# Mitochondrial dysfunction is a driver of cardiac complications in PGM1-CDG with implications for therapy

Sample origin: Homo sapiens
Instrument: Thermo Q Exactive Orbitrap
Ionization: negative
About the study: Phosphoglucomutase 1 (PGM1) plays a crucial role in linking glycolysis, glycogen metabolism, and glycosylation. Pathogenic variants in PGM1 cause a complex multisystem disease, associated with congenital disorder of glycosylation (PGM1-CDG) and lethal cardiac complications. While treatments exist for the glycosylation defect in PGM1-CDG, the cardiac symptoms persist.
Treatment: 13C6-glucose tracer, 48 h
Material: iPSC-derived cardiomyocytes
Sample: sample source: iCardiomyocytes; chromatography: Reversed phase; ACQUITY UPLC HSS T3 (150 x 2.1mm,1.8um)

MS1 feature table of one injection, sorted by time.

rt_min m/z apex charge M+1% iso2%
30.79 467.454 5.3e5 - - -
30.79 124.040 5.2e5 - - -
30.79 311.373 4.9e5 - - -
30.80 610.676 2.7e6 - - -
30.80 299.370 1.8e6 - - -
30.80 760.667 1.1e6 - - -
30.80 380.280 9.4e5 - - -
30.80 679.740 6.2e5 - - -
30.80 694.696 5.9e5 - - -
30.80 529.719 5.7e5 - - -
30.81 586.647 1.4e7 - - -
30.81 250.346 1.0e7 - - -
30.81 506.731 8.2e6 - - -
30.81 413.375 5.9e6 1 28 -
30.81 300.376 5.3e6 - - -
30.81 600.662 4.4e6 1 39 -
30.81 505.725 2.5e6 - - -
30.81 577.654 2.0e6 1 31 -
30.81 312.379 1.9e6 - - -
30.81 504.718 9.8e5 - - -
30.81 578.533 9.2e5 - - -
30.81 255.557 8.9e5 - - -
30.81 240.233 8.1e5 - - -
30.81 363.367 7.3e5 - - -
30.81 286.238 5.9e5 - - -
30.81 521.591 4.9e5 - - -
30.82 313.386 9.0e6 - - -
30.82 382.296 2.2e6 1 28 -
30.82 432.385 1.3e6 1 33 -
30.82 257.381 1.1e6 - - -
30.82 286.362 8.7e5 - - -
30.82 255.252 6.4e5 - - -
30.82 609.669 6.3e5 - - -
30.82 745.648 6.1e5 1 72 -
30.82 468.381 5.8e5 - - -
30.82 663.738 5.7e5 - - -
30.83 249.340 2.7e6 - - -
30.83 531.732 2.0e6 1 34 -
30.83 530.726 1.2e6 - - -
30.83 893.648 9.6e5 1 56 -
30.83 611.679 7.0e5 - - -
30.83 778.707 6.4e5 - - -
30.83 346.238 5.1e5 - - -
30.84 253.359 5.6e6 - - -
30.84 350.358 1.6e6 1 23 -
30.84 248.333 1.2e6 - - -
30.84 254.392 6.9e5 - - -
30.84 773.679 6.5e5 - - -
30.85 254.923 7.8e5 - - -
30.85 698.296 6.0e5 1 38 -
30.85 254.324 5.5e5 - - -
30.86 254.480 9.1e5 - - -
30.86 662.706 7.0e5 - - -
30.87 584.634 1.1e6 - - -
30.87 482.580 7.8e5 - - -
30.88 227.202 8.5e6 1 14 -
30.88 700.732 2.1e6 1 49 -
30.88 254.924 6.9e5 - - -
30.88 252.351 6.5e5 - - -
30.88 254.335 5.9e5 - - -
30.89 130.944 1.3e7 - - -
30.89 100.934 6.0e6 - - -
30.90 599.656 1.4e6 - - -
30.90 254.262 9.7e5 - - -
30.90 254.390 7.0e5 - - -
30.90 442.365 5.2e5 - - -
30.91 353.269 1.5e6 - - -
30.91 254.329 1.2e6 - - -
30.91 573.623 6.3e5 - - -
30.91 648.727 4.8e5 - - -
30.91 254.397 4.7e5 - - -
30.92 335.367 1.3e6 - - -
30.92 650.519 6.2e5 1 59 -
30.93 318.243 1.2e7 1 24 -
30.93 253.372 3.5e6 - - -
30.93 253.374 1.2e6 - - -
30.93 253.376 6.5e5 - - -
30.94 254.378 8.5e6 1 8 -
30.94 254.380 4.1e6 1 16 -
30.94 255.381 1.2e6 - - -
30.94 699.725 5.6e5 - - -
30.94 253.821 5.2e5 - - -
30.95 558.421 9.4e5 - - -
30.96 367.285 1.6e6 1 28 -
30.96 455.422 6.5e5 - - -
30.96 301.217 7.2e5 - - -
30.97 643.676 1.3e6 1 37 -
30.98 388.297 2.2e6 1 26 -
30.99 448.318 3.1e6 1 25 -
30.99 455.349 8.1e5 - - -
31.03 397.307 1.6e6 1 23 -
31.05 323.153 1.0e6 - - -
31.06 339.301 2.2e6 1 21 -
31.06 299.201 7.8e5 1 21 -
31.07 299.259 7.6e5 - - -
31.07 454.365 5.6e5 1 32 -
31.08 394.344 6.4e5 1 22 -
31.09 378.337 7.6e6 1 25 3
31.09 415.318 5.3e6 1 22 3
31.09 355.296 4.1e6 1 21 -
31.09 414.314 1.5e6 - - -
31.09 424.343 1.5e6 1 25 -
31.10 383.174 4.1e6 1 10 10
31.10 415.354 7.6e5 1 25 -
31.11 443.349 6.3e5 1 28 -
31.12 481.402 1.1e6 1 29 -
31.13 384.175 4.7e5 - - -
31.14 130.944 1.1e7 - - -
31.15 125.097 5.2e5 - - -
31.16 254.249 3.5e6 1 20 -
31.17 806.734 4.7e5 1 49 -
31.18 759.664 1.5e6 1 46 13
31.19 773.680 5.8e5 1 48 -
31.20 253.217 7.9e6 1 18 -
31.20 314.270 9.6e5 1 20 -
31.21 141.017 5.6e6 - - -
31.21 439.318 1.4e6 1 23 -
31.24 454.354 7.4e5 1 24 -
31.25 447.344 7.3e5 - - -
31.26 556.387 1.5e6 1 33 10
31.26 411.323 6.8e5 1 29 -
31.26 578.491 6.5e5 1 35 -
31.31 431.341 1.1e6 1 24 34
31.31 341.280 6.5e5 - - -
31.31 441.370 5.4e5 - - -
31.32 455.386 1.0e7 1 26 4
31.32 87.009 2.4e6 - - -
31.32 556.434 6.9e5 1 35 -
31.33 395.364 1.5e6 1 29 -
31.33 220.207 6.9e5 - - -
31.33 532.390 5.3e5 1 28 29
31.34 130.944 1.0e7 - - -
31.34 170.119 2.6e6 1 11 -
31.34 238.218 8.3e5 - - -
31.35 267.244 1.9e6 - - -
31.35 269.393 6.2e5 - - -
31.36 387.322 5.4e6 1 23 3
31.36 270.399 2.1e6 1 14 -
31.36 327.301 6.0e5 - - -
31.36 327.233 4.8e5 1 27 25
31.38 130.944 1.1e7 - - -
31.38 433.321 5.6e5 1 35 33
31.41 393.348 2.7e6 - - -
31.41 467.350 1.1e6 - - -
31.43 475.355 5.0e5 - - -
31.44 346.286 7.1e5 - - -
31.44 196.171 6.0e5 - - -
31.46 402.313 4.2e6 1 25 -
31.46 407.328 9.0e5 - - -
31.47 462.334 6.1e6 1 27 5
31.47 469.438 5.6e5 1 38 -
31.47 438.290 5.0e5 1 31 39
31.48 241.217 5.0e6 1 15 -
31.48 326.270 1.9e6 1 20 -
31.48 369.276 1.4e6 1 20 -
31.48 386.291 1.2e6 1 20 -
31.49 498.355 5.0e5 1 33 -
31.51 87.045 1.6e7 - - -
31.52 130.944 9.8e6 - - -
31.52 303.233 1.7e6 1 21 18
31.52 425.339 1.1e6 - - -
31.54 337.286 2.6e6 1 22 -
31.54 346.286 8.8e5 - - -
31.54 493.365 4.7e5 - - -
31.55 115.921 1.6e7 - - -
31.55 457.365 2.6e6 1 26 -
31.56 335.270 1.5e6 1 21 -
31.57 115.921 1.5e7 - - -
31.57 469.365 2.2e6 1 31 -
31.57 283.239 1.3e6 - - -
31.57 409.344 6.0e5 1 28 -
31.59 481.402 1.5e6 1 29 -
31.59 414.334 1.1e6 1 22 -
31.59 354.312 5.8e5 1 20 -
31.60 484.376 5.1e5 - - -
31.62 279.233 1.5e7 1 19 2
31.62 611.509 5.3e5 1 37 -
31.63 346.286 7.8e5 - - -
31.67 212.070 5.0e5 - - -
31.67 471.381 4.9e5 1 36 -
31.68 114.093 1.6e6 1 8 -
31.71 459.381 1.0e6 1 25 -
31.72 695.312 1.0e7 1 39 9
31.72 413.291 1.4e6 1 27 -
31.73 346.286 9.2e5 - - -
31.73 711.307 4.8e5 1 36 -
31.74 130.944 8.9e6 - - -
31.76 447.344 4.7e5 1 27 -
31.76 279.244 9.6e5 1 22 -
31.77 115.921 1.6e7 - - -
31.80 267.233 6.5e5 1 19 -
31.81 415.318 1.3e6 - - -
31.81 354.264 5.3e5 1 27 -
31.82 355.296 4.2e6 1 21 2
31.84 212.071 5.2e5 - - -
31.86 87.009 2.2e6 - - -
31.86 381.348 1.4e6 1 25 -
31.86 346.286 9.4e5 - - -
31.86 159.122 6.6e5 - - -
31.87 130.944 9.4e6 - - -
31.87 441.370 1.2e6 1 29 -
31.87 487.376 9.0e5 1 33 -
31.90 314.270 5.2e5 - - -
31.91 158.119 6.7e6 - - -
31.92 130.944 1.0e7 - - -
31.92 331.267 7.2e6 - - -
31.92 346.286 8.9e5 - - -
31.92 443.386 8.5e5 1 26 -
31.92 455.422 7.5e5 1 30 -
31.92 329.248 5.2e5 1 28 -
31.93 426.370 4.9e5 - - -
31.95 486.392 9.7e5 1 24 -
31.95 458.405 6.1e5 1 18 -
31.97 115.921 1.6e7 - - -
31.97 254.371 4.5e6 - - -
31.97 286.427 4.4e6 - - -
31.98 285.421 1.3e6 - - -
31.99 393.348 3.3e6 1 25 -
31.99 457.401 2.2e6 - - -
32.00 130.944 9.2e6 - - -
32.00 439.318 2.1e6 1 27 -
32.00 108.996 1.6e6 - - -
32.00 453.370 1.3e6 1 32 -
32.00 287.431 7.4e5 - - -
32.01 328.285 5.0e5 - - -
32.02 473.360 6.2e5 - - -
32.03 393.294 5.0e5 - - -
32.03 427.354 4.8e5 - - -
32.04 87.045 1.7e7 - - -
32.04 397.343 7.3e5 - - -
32.04 130.944 1.1e7 1 1 -
32.04 254.371 4.1e6 - - -
32.04 112.002 1.1e6 - - -
32.05 337.322 4.3e6 1 19 -
32.07 255.225 3.5e6 1 17 -
32.09 288.230 7.0e5 - - -
32.09 593.564 6.5e5 1 49 -
32.09 256.242 6.3e5 - - -
32.10 587.509 1.4e7 1 36 7
32.10 367.244 1.9e6 - - -
32.10 369.241 6.5e5 - - -
32.10 351.220 5.4e5 - - -
32.11 315.253 2.9e6 1 19 -
32.11 701.594 2.4e6 1 49 -
32.11 414.359 1.9e6 1 33 -
32.11 533.456 1.5e6 1 34 -
32.11 365.236 9.2e5 1 21 -
32.11 291.209 7.6e5 1 21 33
32.12 601.524 4.5e6 1 41 8
32.12 301.238 1.8e6 - - -
32.12 583.353 1.1e6 - - -
32.12 719.594 7.9e5 - - -
32.12 346.286 7.7e5 - - -
32.13 254.371 3.7e6 - - -
32.13 337.235 2.5e6 1 22 -
32.13 255.244 1.0e6 - - -
32.16 499.331 1.0e6 1 37 42
32.16 381.259 8.4e5 - - -
32.16 779.570 5.3e5 - - -
32.17 130.944 1.3e7 - - -
32.17 110.976 1.5e6 - - -
32.18 523.376 1.2e6 - - -
32.18 526.460 7.3e5 1 34 -
32.21 425.338 1.0e6 1 30 -
32.21 172.966 5.0e5 - - -
32.22 326.269 9.9e5 1 22 -
32.22 532.386 9.6e5 1 38 -
32.23 346.286 7.0e5 - - -
32.24 254.371 3.4e6 - - -
32.24 255.227 2.3e6 1 17 -
32.24 885.546 8.8e5 1 57 -
32.24 212.070 4.9e5 - - -
32.26 305.248 5.3e5 - - -
32.27 257.240 3.5e6 - - -
32.28 653.621 8.7e5 1 40 -
32.30 130.944 9.9e6 - - -
32.31 432.385 1.1e6 1 30 -
32.31 433.357 7.5e5 1 30 -
32.35 254.371 3.3e6 - - -
32.38 346.286 8.0e5 - - -
32.38 417.333 7.3e5 1 24 29
32.40 96.009 9.7e5 - - -
32.41 339.301 8.0e5 1 27 -
32.42 130.944 9.2e6 - - -
32.43 613.524 9.4e5 1 39 -
32.43 469.438 5.3e5 1 37 -
32.44 536.444 5.5e5 1 37 -
32.46 457.401 9.8e6 1 26 4
32.46 469.402 1.9e6 - - -
32.46 346.286 9.5e5 - - -
32.46 299.270 7.6e5 1 25 -
32.46 531.475 6.3e5 1 32 -
32.47 130.944 9.4e6 - - -
32.47 254.371 3.1e6 - - -
32.48 341.317 1.4e6 1 23 -
32.48 325.322 6.2e5 - - -
32.48 473.397 4.7e5 1 31 -
32.49 470.405 5.8e5 - - -
32.50 401.338 2.0e6 1 26 -
32.52 438.359 4.1e6 1 25 4
32.52 378.337 1.3e6 1 29 -
32.53 87.045 1.6e7 - - -
32.53 534.465 1.0e6 1 41 -
32.54 455.422 1.2e6 1 32 -
32.55 346.286 9.5e5 - - -
32.56 130.944 9.3e6 - - -
32.56 353.317 5.1e6 1 23 -
32.56 487.376 6.9e5 1 31 -
32.57 415.306 1.4e6 1 26 -
32.57 454.354 7.0e5 1 29 -
32.57 329.199 6.4e5 - - -
32.58 463.328 1.1e6 - - -
32.58 394.333 8.6e5 1 25 -
32.63 254.371 3.2e6 - - -
32.64 492.406 9.3e5 1 39 -
32.66 554.391 7.3e5 - - -
32.66 212.070 4.7e5 - - -
32.68 539.371 4.9e5 1 32 -
32.69 456.389 1.1e6 1 15 -
32.69 212.070 4.9e5 - - -
32.70 395.364 5.0e6 1 26 3
32.70 431.341 8.6e5 1 29 34
32.72 455.386 4.1e6 - - -
32.75 115.921 1.5e7 - - -
32.79 115.921 1.5e7 - - -
32.80 527.463 4.8e5 - - -
32.81 269.248 3.9e6 1 18 -
32.82 130.944 9.5e6 - - -
32.83 335.270 9.8e5 1 21 -
32.84 537.392 4.1e6 1 32 5
32.84 553.387 2.4e6 - - -
32.84 513.347 1.4e6 1 31 -
32.84 424.391 8.2e5 1 24 -
32.84 705.552 6.3e5 - - -
32.86 279.244 9.1e5 - - -
32.86 457.365 5.5e5 1 31 -
32.86 466.438 5.1e5 1 32 -
32.87 212.070 4.7e5 - - -
32.94 346.286 1.1e6 - - -
32.95 115.921 1.6e7 - - -
32.98 130.944 8.9e6 - - -
32.98 210.150 4.8e6 - - -
32.98 332.270 1.3e6 1 9 -
33.02 526.460 1.3e6 - - -
33.04 115.921 1.4e7 - - -
33.05 406.308 2.3e6 1 11 4
33.05 469.438 1.3e6 1 29 -
33.08 471.381 7.5e5 - - -
33.11 411.359 5.1e5 - - -
33.16 115.921 1.3e7 - - -
33.20 75.009 1.3e6 - - -
33.20 212.070 4.8e5 - - -
33.21 469.365 6.1e5 - - -
33.24 506.380 1.4e6 - - -
33.28 115.921 1.4e7 - - -
33.28 123.012 8.9e5 - - -
33.29 130.944 8.3e6 - - -
33.29 528.475 3.3e6 1 30 6
33.29 429.370 1.4e6 1 31 -
33.29 468.454 1.1e6 1 34 -
33.29 564.476 5.8e5 1 38 -
33.32 405.304 1.1e7 - - -
33.33 213.079 7.8e6 - - -
33.36 492.406 9.1e5 1 30 -
33.38 75.009 7.9e5 - - -
33.41 345.282 6.3e6 1 19 -
33.41 445.354 1.7e6 - - -
33.42 87.045 1.6e7 - - -
33.43 505.375 5.2e6 - - -
33.43 452.386 3.5e6 1 26 5
33.43 392.364 2.2e6 1 26 -
33.44 697.439 5.7e5 - - -
33.45 509.433 5.3e5 1 31 -
33.45 556.471 4.7e5 - - -
33.48 75.009 9.6e5 - - -
33.49 87.045 1.6e7 - - -
33.50 373.295 4.9e5 1 23 -
33.58 87.045 1.6e7 - - -
33.61 283.254 1.2e6 - - -
33.63 87.045 1.6e7 - - -
33.63 130.944 1.0e7 - - -
33.63 718.314 5.1e5 - - -
33.65 343.285 1.1e6 - - -
33.66 615.540 5.9e6 1 42 8
33.66 329.269 1.4e6 1 22 -
33.66 393.267 6.8e5 - - -
33.66 316.261 5.5e5 1 23 -
33.66 214.071 3.2e6 - - -
33.66 365.267 2.1e6 - - -
33.66 729.625 1.5e6 1 56 13
33.66 319.240 1.1e6 1 21 31
33.66 70.818 6.3e5 - - -
33.67 87.045 1.6e7 - - -
33.67 567.537 1.2e7 1 39 8
33.68 254.371 2.2e6 - - -
33.68 589.519 1.2e6 1 38 12
33.68 442.390 9.4e5 - - -
33.69 130.944 1.0e7 - - -
33.69 283.256 2.7e6 1 23 -
33.69 629.555 2.6e6 1 47 -
